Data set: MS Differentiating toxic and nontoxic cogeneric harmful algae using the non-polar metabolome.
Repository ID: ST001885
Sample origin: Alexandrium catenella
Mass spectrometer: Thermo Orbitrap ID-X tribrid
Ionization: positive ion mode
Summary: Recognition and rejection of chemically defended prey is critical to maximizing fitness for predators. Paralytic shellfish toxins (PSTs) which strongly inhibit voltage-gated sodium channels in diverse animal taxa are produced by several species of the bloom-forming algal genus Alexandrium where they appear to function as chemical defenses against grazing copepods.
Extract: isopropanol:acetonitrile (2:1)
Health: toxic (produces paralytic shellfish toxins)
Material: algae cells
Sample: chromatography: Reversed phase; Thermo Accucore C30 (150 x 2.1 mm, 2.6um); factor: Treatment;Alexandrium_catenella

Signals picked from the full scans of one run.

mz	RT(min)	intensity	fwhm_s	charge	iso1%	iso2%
838.677	6.34	1.9e6	4	1	60	19
691.527	6.34	8.0e5	6	1	55	-
843.632	6.34	7.2e5	4	1	46	13
800.604	6.34	4.9e5	3	-	-	-
984.786	6.34	4.8e5	4	1	78	-
1024.812	6.34	4.0e5	5	1	103	-
1571.052	6.35	9.4e5	4	1	92	58
928.703	6.35	6.9e5	7	1	60	-
774.625	6.35	4.2e5	5	1	63	-
714.603	6.35	4.2e5	6	1	59	-
844.703	6.35	3.8e5	5	1	54	-
938.708	6.35	1.7e6	4	1	69	-
966.739	6.35	1.3e6	4	1	65	-
900.671	6.35	7.8e5	8	1	62	-
900.729	6.35	6.4e5	4	1	56	-
970.749	6.35	5.9e5	7	1	68	-
1096.839	6.35	4.6e5	7	1	71	26
905.627	6.35	4.4e5	7	1	63	-
1142.754	6.35	4.0e5	4	1	92	40
1008.786	6.36	2.3e6	4	1	75	29
1022.802	6.36	1.5e6	4	1	75	-
480.514	6.36	7.0e5	5	1	42	-
943.664	6.36	4.8e5	4	1	68	-
969.679	6.37	6.2e5	4	1	73	-
1034.802	6.38	3.0e6	4	1	67	25
964.724	6.38	2.1e6	4	1	62	11
1048.818	6.38	1.7e6	5	1	77	27
992.755	6.38	1.4e6	4	1	69	21
976.760	6.39	4.4e5	5	1	63	19
883.585	6.40	2.3e6	4	1	67	23
948.708	6.40	1.1e6	4	1	76	28
962.724	6.40	8.2e5	4	1	71	-
892.666	6.40	4.9e5	3	1	53	29
905.640	6.40	4.7e5	4	1	39	-
842.687	6.40	4.4e5	4	1	78	-
696.577	6.40	4.4e5	6	1	41	-
866.630	6.40	4.2e5	4	1	61	21
966.572	6.41	2.0e6	4	-	-	-
989.561	6.41	1.3e6	4	1	82	9
970.581	6.41	1.3e6	4	1	48	15
1068.700	6.42	3.7e6	4	1	84	28
1070.823	6.42	1.9e6	4	1	72	24
907.522	6.42	6.1e5	4	1	68	25
1335.848	6.42	4.6e5	4	1	70	29
868.703	6.42	4.6e5	4	1	62	-
892.745	6.42	3.8e5	4	1	69	26
1092.738	6.43	7.8e5	3	1	70	-
936.786	6.43	4.3e5	3	1	68	-
948.786	6.44	1.2e6	4	-	-	-
852.693	6.44	7.8e5	5	1	55	-
904.702	6.44	5.7e5	7	-	-	-
962.802	6.44	4.9e5	3	1	65	-
832.241	6.45	1.6e6	4	1	58	37
883.664	6.45	1.3e6	3	1	51	15
878.708	6.45	1.3e6	4	1	66	-
906.739	6.45	9.9e5	3	1	70	-
857.648	6.45	6.9e5	4	1	56	24
854.630	6.45	5.2e5	6	1	67	24
1162.886	6.45	4.7e5	5	1	86	-
859.252	6.45	4.3e5	3	1	47	29
1160.003	6.46	1.6e6	3	1	60	28
413.266	6.46	8.5e5	20	-	-	-
591.496	6.46	2.6e6	3	1	32	7
960.786	6.46	5.4e5	7	1	77	-
888.671	6.46	5.2e5	4	1	65	19
1094.753	6.46	4.2e5	4	1	80	-
551.503	6.46	4.2e5	3	1	36	-
1186.018	6.47	3.5e6	3	1	77	32
586.541	6.47	1.5e6	4	1	36	-
1066.755	6.47	1.1e6	4	1	62	27
920.698	6.47	9.5e5	8	-	-	-
890.708	6.47	8.7e5	4	1	66	17
1181.063	6.48	7.7e5	3	1	81	34
577.519	6.49	2.8e6	4	1	42	9
1207.079	6.49	2.3e6	3	1	79	40
743.559	6.49	9.7e5	4	1	75	-
1104.063	6.49	9.1e5	2	1	81	-
685.499	6.49	7.8e5	4	1	45	-
640.588	6.49	7.0e5	4	1	42	-
313.274	6.49	6.9e5	4	-	-	-
1010.802	6.49	6.7e5	5	1	57	-
554.598	6.49	6.7e5	4	1	33	-
899.818	6.49	4.8e5	3	1	63	-
1072.760	6.49	4.6e5	12	1	84	-
595.530	6.49	4.1e5	4	-	-	-
952.672	6.49	4.1e5	11	-	-	-
766.635	6.49	4.1e5	4	1	62	-
633.486	6.49	3.9e5	3	-	-	-
610.661	6.50	3.6e6	4	1	46	8
922.713	6.50	1.3e6	10	1	65	-
940.723	6.50	1.2e6	5	1	71	-
1248.901	6.50	6.4e5	3	1	84	47
748.609	6.50	6.2e5	5	1	44	-
907.643	6.50	4.1e5	8	-	-	-
1238.049	6.51	2.6e6	3	1	80	32
535.556	6.51	1.8e6	4	1	32	-
902.687	6.51	1.6e6	7	1	56	-
622.661	6.51	1.2e6	4	1	33	-
339.289	6.51	7.8e5	4	1	25	-
876.671	6.51	6.5e5	7	1	71	-
636.677	6.51	6.4e5	5	1	58	-
903.563	6.51	5.8e5	4	1	67	-
1233.094	6.51	5.8e5	3	1	96	-
816.614	6.51	5.6e5	3	1	49	-
927.669	6.51	4.6e5	11	1	61	-
173.449	6.51	3.9e5	3	-	-	-
693.564	6.51	3.8e5	6	-	-	-
643.527	6.52	3.1e6	4	1	51	9
603.535	6.52	1.2e6	3	1	48	-
838.677	6.52	5.7e5	4	1	72	-
1024.817	6.52	4.8e5	5	1	74	-
934.770	6.53	2.1e6	3	1	50	15
948.786	6.53	1.3e6	4	1	64	-
936.728	6.53	9.2e5	4	1	48	-
1264.065	6.53	7.2e5	3	1	90	43
892.724	6.53	6.8e5	4	1	43	-
908.755	6.53	4.5e5	4	1	87	-
975.747	6.53	4.4e5	9	-	-	-
864.693	6.54	1.8e6	4	1	57	17
918.697	6.54	1.6e6	4	1	64	-
1304.881	6.54	7.8e5	4	1	107	30
962.744	6.54	7.5e5	4	1	74	-
769.574	6.54	7.0e5	4	1	56	-
1006.807	6.54	6.9e5	3	1	77	26
869.648	6.54	4.4e5	6	1	44	-
895.621	6.55	2.2e6	4	1	66	17
1032.822	6.55	7.1e5	4	1	64	28
736.609	6.55	4.7e5	7	-	-	-
990.776	6.55	4.5e5	4	1	54	-
1118.753	6.55	4.0e5	4	1	63	-
879.600	6.56	6.0e5	4	1	70	-
832.703	6.57	5.6e5	6	1	58	-
1121.726	6.57	5.3e5	4	1	92	41
790.656	6.57	4.9e5	6	1	54	76
908.677	6.58	3.4e6	4	1	71	-
885.601	6.58	2.3e6	4	1	60	26
950.723	6.58	1.7e6	3	1	75	19
762.625	6.58	1.1e6	6	1	57	-
768.671	6.58	8.4e5	3	1	57	20
840.671	6.58	6.6e5	3	1	60	-
907.657	6.58	5.8e5	3	1	46	-
742.656	6.58	5.5e5	4	1	56	-
951.668	6.58	5.0e5	14	-	-	-
932.695	6.58	3.4e6	3	1	73	21
892.645	6.58	1.0e6	3	1	62	21
964.739	6.58	9.0e5	4	1	79	-
1096.839	6.58	7.7e5	3	1	62	-
1112.870	6.58	5.4e5	3	1	66	-
868.645	6.58	3.9e5	3	-	-	-
874.692	6.59	8.5e5	3	1	59	-
866.687	6.59	6.8e5	4	1	58	-
788.640	6.59	6.6e5	4	1	43	-
1090.755	6.59	6.4e5	3	1	68	-
1142.787	6.59	6.0e5	4	1	77	-
1016.740	6.59	5.2e5	4	1	87	-
173.448	6.59	5.1e5	8	-	-	-
1000.682	6.59	5.0e5	4	1	55	38
825.582	6.59	4.2e5	3	2	155	-
848.770	6.59	4.1e5	12	1	49	-
922.786	6.59	3.9e5	6	-	-	-
767.580	6.59	3.8e5	4	1	51	-
850.786	6.59	3.8e5	3	-	-	-
832.645	6.60	1.3e6	3	1	65	17
809.569	6.60	1.0e6	3	1	68	-
764.575	6.60	7.0e5	11	1	53	26
921.679	6.60	4.0e5	3	1	46	-
916.723	6.61	1.3e6	3	1	49	-
986.802	6.61	1.1e6	3	1	77	-
977.684	6.61	1.1e6	8	1	79	26
1000.817	6.61	7.5e5	3	1	82	-
948.728	6.61	5.9e5	3	-	-	-
944.755	6.61	4.6e5	3	1	57	-
1012.818	6.61	4.4e5	3	1	56	-
886.713	6.62	1.5e6	4	1	51	30
748.567	6.62	8.0e5	3	1	47	97
814.656	6.62	5.9e5	5	1	58	-
1204.933	6.62	4.2e5	4	1	119	-
1194.785	6.63	4.2e6	4	1	69	29
807.593	6.63	2.2e6	3	2	106	-
928.760	6.63	9.0e5	3	1	68	-
1199.740	6.63	4.4e5	3	1	88	-
971.695	6.64	1.9e6	3	1	61	21
479.392	6.64	9.5e5	7	1	16	-
1088.849	6.64	4.6e5	3	1	88	-
997.710	6.65	1.4e6	3	1	76	24
1369.821	6.65	8.6e5	3	1	87	33
1386.848	6.65	8.1e5	3	1	60	35
862.656	6.65	4.9e5	4	1	61	-
822.682	6.65	4.6e5	4	1	48	-
1020.786	6.66	2.7e6	3	1	82	20
798.640	6.66	2.5e6	6	1	58	18
1242.860	6.66	1.1e6	4	1	95	46
967.616	6.66	6.8e5	3	1	57	-
1054.721	6.66	5.6e5	3	-	-	-
1048.818	6.66	5.3e5	4	1	78	-
688.609	6.66	4.5e5	6	-	-	-
1019.767	6.66	4.2e5	5	1	74	-
972.729	6.67	4.3e6	10	1	78	21
946.713	6.67	1.9e6	17	1	65	-
1148.870	6.67	1.8e6	3	1	86	30
1000.760	6.67	1.2e6	9	1	70	-
1188.850	6.67	1.0e6	3	1	48	21
862.713	6.67	9.6e5	3	1	61	24
920.697	6.67	9.2e5	5	1	85	-
1582.137	6.67	7.1e5	3	1	96	47
1092.771	6.67	5.5e5	2	-	-	-
932.791	6.67	5.1e5	3	1	60	-
1599.084	6.68	3.3e6	3	1	91	55
1099.709	6.68	1.5e6	4	1	62	23
904.703	6.68	1.1e6	5	1	74	-
984.765	6.68	5.4e5	6	1	74	-
1121.691	6.68	4.3e5	3	1	71	-
914.687	6.68	3.8e5	4	1	72	-
956.734	6.69	2.5e6	6	1	74	22
858.661	6.69	2.3e6	3	1	75	23
1120.769	6.69	1.3e6	3	1	69	22
835.585	6.69	1.0e6	4	1	55	-
924.729	6.69	1.0e6	5	1	79	-
740.640	6.69	8.6e5	3	1	57	-
915.726	6.69	5.9e5	2	-	-	-
936.785	6.69	3.9e5	3	-	-	-
911.616	6.69	4.1e6	3	1	65	23
906.260	6.69	3.6e6	3	1	76	52
478.389	6.69	3.2e6	11	-	-	-
990.755	6.69	3.1e6	3	1	74	-
900.709	6.69	1.5e6	3	1	72	23
948.729	6.69	1.3e6	5	1	71	-
766.656	6.69	1.3e6	3	1	65	11
930.718	6.69	1.2e6	12	1	72	-
842.630	6.69	1.1e6	3	1	61	-
928.703	6.69	1.1e6	5	1	66	-
933.671	6.69	1.1e6	3	-	-	-
1024.797	6.69	5.2e5	4	-	-	-
904.761	6.69	4.7e5	3	-	-	-
963.727	6.69	4.5e5	3	-	-	-
998.781	6.69	4.0e5	3	-	-	-
891.713	6.69	4.0e5	3	-	-	-
800.604	6.70	1.8e6	4	1	69	-
954.718	6.70	1.7e6	7	1	65	-
772.573	6.70	1.4e6	4	1	45	-
894.661	6.70	8.6e5	3	1	73	-
814.620	6.70	6.9e5	2	-	-	-
1025.800	6.70	5.8e5	4	-	-	-
786.588	6.70	5.7e5	3	-	-	-
994.722	6.70	4.5e5	2	-	-	-
890.709	6.70	4.2e5	6	-	-	-
537.536	6.70	3.9e5	5	-	-	-
918.660	6.70	3.8e5	3	1	87	-
806.630	6.71	1.9e6	3	1	45	14
872.698	6.71	1.7e6	9	1	62	-
1190.917	6.71	1.4e6	3	1	83	-
1801.355	6.71	7.9e5	2	1	91	106
788.640	6.71	5.8e5	4	-	-	-
1155.861	6.71	5.1e5	3	1	68	-
1292.876	6.71	3.8e5	4	1	85	-
887.569	6.72	3.5e6	4	1	65	17
782.645	6.72	1.2e6	6	1	50	-
593.598	6.73	3.4e6	3	1	39	8
1138.834	6.73	2.1e6	3	1	86	37
694.719	6.73	2.0e6	3	-	-	-
856.645	6.73	1.9e6	4	1	62	-
1026.776	6.73	1.1e6	3	1	85	23
1272.838	6.73	7.1e5	3	1	69	-
919.738	6.73	4.5e5	4	-	-	-
1825.453	6.73	4.5e5	2	-	-	-
920.619	6.73	4.2e5	3	-	-	-
1787.418	6.74	2.8e6	2	1	107	76
1289.864	6.74	1.9e6	3	1	59	34
1761.403	6.74	1.7e6	2	1	141	70
1238.865	6.74	1.3e6	4	1	110	41
1407.005	6.74	1.0e6	3	1	123	84
900.672	6.74	8.8e5	4	1	52	-
1255.892	6.74	8.7e5	3	1	62	-
1098.854	6.74	8.6e5	3	1	60	-
1002.698	6.74	6.7e5	3	1	58	-
943.743	6.74	4.3e5	8	1	58	-
920.755	6.75	1.7e6	3	-	-	-
1118.787	6.75	1.7e6	3	1	70	-
897.680	6.75	1.6e6	3	1	86	12
871.664	6.75	1.1e6	3	1	47	-
930.660	6.75	7.5e5	3	1	79	-
1022.753	6.75	4.8e5	4	-	-	-
910.693	6.76	4.0e6	3	1	72	-
950.802	6.76	3.8e6	4	1	69	20
887.616	6.76	3.5e6	3	1	60	-
680.703	6.76	1.9e6	4	1	47	-
802.656	6.76	1.2e6	6	1	61	-
812.698	6.76	1.1e6	4	1	42	-
695.722	6.76	1.0e6	4	-	-	-
876.672	6.76	1.0e6	3	1	52	-
1405.074	6.76	7.1e5	3	1	63	-
982.750	6.76	5.8e5	4	1	73	-
948.786	6.76	5.7e5	3	1	74	-
895.733	6.76	5.7e5	4	-	-	-
874.656	6.76	5.0e5	5	-	-	-
804.667	6.76	5.0e5	2	1	64	-
814.656	6.76	4.8e5	4	-	-	-
776.640	6.76	3.9e5	4	-	-	-
1001.540	6.76	3.7e5	3	-	-	-
938.723	6.76	3.7e5	3	-	-	-
903.564	6.77	3.8e6	4	1	68	21
918.739	6.77	1.1e6	6	-	-	-
840.671	6.77	7.9e5	3	1	54	-
818.630	6.77	6.7e5	3	-	-	-
778.655	6.77	4.4e5	6	-	-	-
1005.795	6.77	3.9e5	2	-	-	-
966.755	6.78	3.9e6	3	1	95	30
906.740	6.78	2.5e6	3	1	61	14
1797.303	6.78	1.4e6	3	1	132	79
714.603	6.78	1.2e6	4	1	52	-
1120.802	6.78	1.1e6	3	1	59	-
1828.375	6.78	9.7e5	2	-	-	-
904.703	6.78	8.1e5	12	-	-	-
872.734	6.78	4.8e5	7	1	72	-
1802.259	6.78	4.7e5	3	-	-	-
1332.913	6.79	1.5e6	4	1	89	50
880.724	6.79	1.1e6	3	1	68	-
924.766	6.79	9.6e5	4	-	-	-
834.713	6.79	8.9e5	3	1	52	-
942.739	6.79	6.5e5	14	-	-	-
884.734	6.79	6.0e5	6	-	-	-
1030.807	6.79	5.5e5	2	-	-	-
1044.823	6.79	4.8e5	5	-	-	-
988.739	6.80	4.0e6	3	1	79	-
854.687	6.80	2.6e6	4	1	52	-
920.677	6.80	2.5e6	4	1	70	20
978.755	6.80	2.3e6	3	1	63	-
856.703	6.80	1.7e6	9	1	60	-
992.770	6.80	1.6e6	3	1	54	-
766.656	6.80	1.4e6	2	1	57	-
963.717	6.80	1.4e6	3	-	-	-
974.723	6.80	1.2e6	4	1	71	-
877.732	6.80	1.2e6	2	-	-	-
740.640	6.80	1.0e6	3	-	-	-
944.755	6.80	1.0e6	4	1	66	-
508.545	6.80	1.0e6	4	-	-	-
958.692	6.80	8.8e5	3	-	-	-
1824.322	6.80	8.5e5	2	-	-	-
1216.933	6.80	7.6e5	5	-	-	-
898.714	6.80	6.5e5	7	-	-	-
996.823	6.80	6.4e5	6	-	-	-
940.828	6.80	5.2e5	3	-	-	-
1045.826	6.80	5.1e5	5	-	-	-
985.703	6.80	4.9e5	3	-	-	-
942.776	6.80	4.5e5	6	-	-	-
1005.620	6.80	4.5e5	4	-	-	-
848.698	6.80	4.3e5	6	-	-	-
976.796	6.80	4.2e5	4	-	-	-
991.721	6.80	4.1e5	4	-	-	-
974.744	6.80	2.5e6	8	1	74	-
1852.274	6.80	2.1e6	3	1	109	90
914.746	6.80	1.5e6	3	-	-	-
173.449	6.80	1.4e6	5	-	-	-
919.744	6.80	1.1e6	5	1	37	-
973.702	6.80	9.5e5	3	1	71	-
875.717	6.80	9.0e5	3	-	-	-
1003.836	6.80	4.7e5	6	-	-	-
648.462	6.80	4.0e5	3	-	-	-
831.691	6.80	3.7e5	10	-	-	-
1232.964	6.81	2.2e6	3	1	73	28
924.730	6.81	1.3e6	6	-	-	-
953.605	6.81	1.2e6	4	1	44	-
988.818	6.81	1.0e6	6	1	59	-
874.713	6.81	8.7e5	8	-	-	-
969.759	6.81	7.7e5	6	-	-	-
955.779	6.81	7.3e5	3	-	-	-
917.579	6.81	6.6e5	3	-	-	-
971.774	6.81	6.1e5	7	-	-	-
947.695	6.81	3.7e5	5	-	-	-
478.389	6.82	3.5e6	24	-	-	-
887.568	6.82	3.2e6	3	1	76	-
939.638	6.82	2.5e6	6	-	-	-
371.316	6.82	2.0e6	13	1	30	-
1150.761	6.82	1.3e6	3	1	50	-
906.719	6.82	9.5e5	8	1	66	-
847.647	6.82	8.5e5	4	1	71	-
882.718	6.82	8.2e5	7	-	-	-
885.718	6.82	7.1e5	3	1	54	-
860.632	6.82	6.5e5	4	2	146	-
997.827	6.82	4.7e5	4	-	-	-
854.745	6.82	4.7e5	4	-	-	-
361.222	6.82	4.7e5	7	-	-	-
899.717	6.82	4.5e5	7	-	-	-
1044.771	6.83	4.3e6	3	1	55	27
994.771	6.83	3.4e6	7	1	67	-
1149.758	6.83	1.1e6	3	-	-	-
1078.865	6.83	1.0e6	8	1	83	-
1534.170	6.83	1.0e6	3	1	77	67
931.700	6.83	8.3e5	3	-	-	-
979.700	6.83	5.7e5	6	-	-	-
954.776	6.83	5.4e5	6	-	-	-
987.771	6.83	5.3e5	9	-	-	-
1014.834	6.83	5.1e5	7	-	-	-
1285.017	6.83	5.0e5	3	1	111	-
950.744	6.84	3.0e6	6	1	71	19
619.527	6.84	1.9e6	3	1	41	-
958.750	6.84	1.8e6	5	1	78	25
1216.065	6.84	1.8e6	2	1	113	-
1064.849	6.84	1.5e6	7	1	79	41
579.535	6.84	1.4e6	2	-	-	-
